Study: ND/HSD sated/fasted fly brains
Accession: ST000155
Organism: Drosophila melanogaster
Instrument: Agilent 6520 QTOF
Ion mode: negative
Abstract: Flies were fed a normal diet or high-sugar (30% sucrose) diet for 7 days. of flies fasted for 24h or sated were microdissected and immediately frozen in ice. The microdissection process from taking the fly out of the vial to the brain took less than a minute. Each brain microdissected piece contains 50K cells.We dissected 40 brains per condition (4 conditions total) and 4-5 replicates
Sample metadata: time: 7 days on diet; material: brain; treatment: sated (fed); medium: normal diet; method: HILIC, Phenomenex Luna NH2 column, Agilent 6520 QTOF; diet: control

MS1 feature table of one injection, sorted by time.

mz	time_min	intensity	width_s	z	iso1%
512.085	19.50	9.5e2	6	-	-
256.896	19.52	1.5e3	8	-	-
202.977	19.54	1.0e3	9	-	-
214.939	19.55	1.6e3	5	-	-
276.893	19.59	1.5e3	34	-	-
353.028	19.59	1.4e3	7	-	-
202.975	19.59	1.1e3	14	-	-
957.970	19.60	2.3e3	19	-	-
1030.012	19.60	1.4e3	12	-	-
691.978	19.60	1.1e3	13	-	-
967.999	19.60	1.1e3	8	-	-
807.992	19.60	9.3e2	7	-	-
983.998	19.60	9.1e2	28	-	-
300.950	19.60	9.0e2	10	-	-
156.940	19.62	1.8e3	9	-	-
171.136	19.62	7.0e2	17	-	-
360.874	19.67	9.0e2	12	-	-
996.007	19.70	1.1e3	19	-	-
255.232	19.70	1.1e3	27	-	-
358.878	19.70	8.6e2	17	-	-
278.921	19.72	9.0e2	11	-	-
476.818	19.72	8.9e2	16	-	-
196.929	19.75	2.1e3	52	-	-
378.880	19.75	7.6e2	20	-	-
262.900	19.77	7.3e2	23	-	-
556.781	19.77	7.2e2	13	-	-
329.027	19.80	7.9e2	9	-	-
175.948	19.84	2.3e3	9	-	-
450.837	19.84	1.7e3	16	-	-
214.939	19.84	1.5e3	17	-	-
291.030	19.84	1.1e3	31	-	-
278.918	19.85	1.3e3	32	-	-
428.854	19.85	1.3e3	34	-	-
496.796	19.85	1.1e3	13	-	-
548.814	19.85	9.6e2	27	-	-
474.816	19.85	8.1e2	28	-	-
414.844	19.87	1.4e3	31	-	-
318.875	19.87	7.8e2	18	-	-
214.893	19.89	1.6e3	20	-	-
492.792	19.89	1.0e3	29	-	-
